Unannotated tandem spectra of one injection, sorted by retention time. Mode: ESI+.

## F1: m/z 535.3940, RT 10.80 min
# m/z,I(rel) [%]
162.051,8
254.243,10
281.301,11
282.279,100
283.283,13
299.304,15
533.313,7
533.366,11
533.448,8
535.395,29

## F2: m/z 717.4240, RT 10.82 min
# m/z,I(rel) [%]
221.081,30
265.072,35
267.085,58
285.095,31
497.279,27
669.403,78
670.410,34
702.403,100
703.402,36
717.429,43

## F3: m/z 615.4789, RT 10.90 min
# m/z,I(rel) [%]
177.089,100
178.091,22
193.119,55
195.066,21
241.068,17
309.203,29
337.233,29
338.244,17
469.351,28
470.351,24

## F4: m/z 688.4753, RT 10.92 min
# m/z,I(rel) [%]
226.953,13
361.202,13
412.258,14
464.220,19
549.486,20
576.352,36
577.361,19
633.229,14
685.436,18
688.474,100

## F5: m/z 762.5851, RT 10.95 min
# m/z,I(rel) [%]
115.084,22
184.975,21
293.171,28
553.383,24
701.591,19
758.523,24
759.510,24
759.578,25
760.531,91
762.586,100

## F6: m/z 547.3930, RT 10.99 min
# m/z,I(rel) [%]
158.097,26
212.898,27
219.144,22
279.179,35
343.114,21
435.273,26
535.326,22
545.474,23
545.518,22
547.396,100

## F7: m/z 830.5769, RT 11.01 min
# m/z,I(rel) [%]
87.045,9
239.093,9
334.165,21
603.037,7
770.547,13
774.534,7
802.579,7
828.558,25
828.710,9
830.577,100

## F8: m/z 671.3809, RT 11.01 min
# m/z,I(rel) [%]
87.046,13
176.068,14
255.122,12
280.160,15
418.916,12
668.468,15
669.427,27
669.511,19
669.608,22
671.383,100

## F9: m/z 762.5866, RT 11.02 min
# m/z,I(rel) [%]
101.070,25
138.817,21
228.134,21
351.696,20
606.475,22
759.510,40
759.566,51
760.517,35
760.562,63
762.590,100

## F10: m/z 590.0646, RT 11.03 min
# m/z,I(rel) [%]
165.095,9
186.124,9
207.025,9
226.962,9
503.325,9
573.407,10
587.549,100
588.379,10
588.551,39
590.071,14

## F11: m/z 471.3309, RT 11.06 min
# m/z,I(rel) [%]
133.065,12
134.016,13
142.123,13
234.837,12
269.728,14
331.179,13
334.309,13
413.220,19
469.401,17
471.326,100

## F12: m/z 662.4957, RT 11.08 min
# m/z,I(rel) [%]
175.140,9
295.186,16
397.352,9
420.318,9
503.352,12
550.375,14
552.373,10
601.463,13
659.520,9
662.493,100

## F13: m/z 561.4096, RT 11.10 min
# m/z,I(rel) [%]
239.158,23
282.277,32
309.333,24
310.307,48
502.395,21
513.324,21
522.326,24
559.380,100
559.516,97
561.402,82

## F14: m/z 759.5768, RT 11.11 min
# m/z,I(rel) [%]
146.111,15
302.206,14
335.220,14
438.274,16
696.551,17
756.547,20
756.625,36
756.984,22
757.558,37
759.573,100

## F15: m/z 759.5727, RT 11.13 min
# m/z,I(rel) [%]
86.098,17
145.098,18
186.123,17
265.134,18
648.440,20
711.527,17
756.988,20
757.606,22
758.026,22
759.568,100

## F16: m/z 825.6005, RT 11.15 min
# m/z,I(rel) [%]
243.140,24
306.171,26
334.163,55
350.156,36
352.175,68
353.176,24
464.298,26
822.555,28
823.580,30
825.595,100

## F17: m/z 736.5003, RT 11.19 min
# m/z,I(rel) [%]
234.145,39
239.092,100
288.125,45
306.137,51
308.147,54
651.472,40
733.492,32
734.496,50
734.535,39
736.500,75

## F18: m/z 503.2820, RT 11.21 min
# m/z,I(rel) [%]
107.970,14
176.065,12
219.071,12
262.135,12
263.144,13
312.054,13
457.269,24
501.378,20
501.419,17
503.284,100

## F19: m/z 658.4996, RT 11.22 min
# m/z,I(rel) [%]
76.046,16
193.117,15
208.132,23
249.184,17
477.317,100
478.326,21
489.315,25
549.342,20
656.495,17
658.501,38

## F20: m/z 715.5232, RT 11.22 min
# m/z,I(rel) [%]
195.005,23
213.072,19
233.176,24
497.283,25
544.352,19
647.457,20
649.462,44
650.465,19
670.405,27
715.518,100

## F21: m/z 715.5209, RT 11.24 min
# m/z,I(rel) [%]
195.003,40
455.196,27
497.272,37
649.459,37
650.467,30
660.350,42
661.356,32
669.401,28
713.452,22
715.524,100

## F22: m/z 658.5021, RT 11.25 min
# m/z,I(rel) [%]
163.108,23
197.082,19
199.092,16
225.076,20
288.226,21
334.234,18
477.316,100
478.320,16
479.320,19
658.496,23

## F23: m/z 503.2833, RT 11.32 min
# m/z,I(rel) [%]
184.890,29
283.260,25
301.177,19
319.146,23
343.181,17
401.217,19
447.306,17
457.268,42
501.364,31
503.282,100

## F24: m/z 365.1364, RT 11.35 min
# m/z,I(rel) [%]
100.073,74
135.928,100
162.051,84
183.178,63
225.114,69
229.159,70
291.085,72
338.289,74
349.321,70
350.329,59

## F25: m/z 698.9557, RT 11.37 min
# m/z,I(rel) [%]
120.965,66
186.123,64
211.161,61
215.147,61
417.243,61
440.338,73
477.324,68
561.398,62
678.443,100
696.546,71

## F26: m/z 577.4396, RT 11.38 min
# m/z,I(rel) [%]
190.185,15
215.174,18
251.167,31
295.188,22
355.054,18
465.318,17
515.403,18
535.391,15
575.422,100
577.440,82

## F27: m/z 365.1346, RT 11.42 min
# m/z,I(rel) [%]
93.073,95
96.024,100
158.961,96
284.297,89
308.143,69
310.128,44
319.042,69
327.178,60
350.331,45
363.183,45

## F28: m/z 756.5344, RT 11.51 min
# m/z,I(rel) [%]
228.134,11
253.073,23
264.125,15
298.031,11
320.147,18
345.179,10
696.529,11
753.565,29
754.570,26
756.535,100

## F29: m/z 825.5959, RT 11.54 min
# m/z,I(rel) [%]
189.116,8
345.218,22
388.249,18
389.210,26
389.255,14
390.204,9
477.320,14
478.334,10
821.617,8
825.594,100

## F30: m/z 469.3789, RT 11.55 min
# m/z,I(rel) [%]
90.975,55
97.070,50
142.968,47
157.094,48
176.068,46
195.003,48
203.967,47
440.847,49
467.544,56
469.383,100

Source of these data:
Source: Pseudomonas aeruginosa
MS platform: maXis
Preparation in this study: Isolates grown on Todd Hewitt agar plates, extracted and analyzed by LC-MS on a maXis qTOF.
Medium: Todd Hewitt agar
Material: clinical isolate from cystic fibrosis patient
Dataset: CF Strains Todd Hewitt Agar
Tags: Cystic fibrosis, bacterial isolates
MassIVE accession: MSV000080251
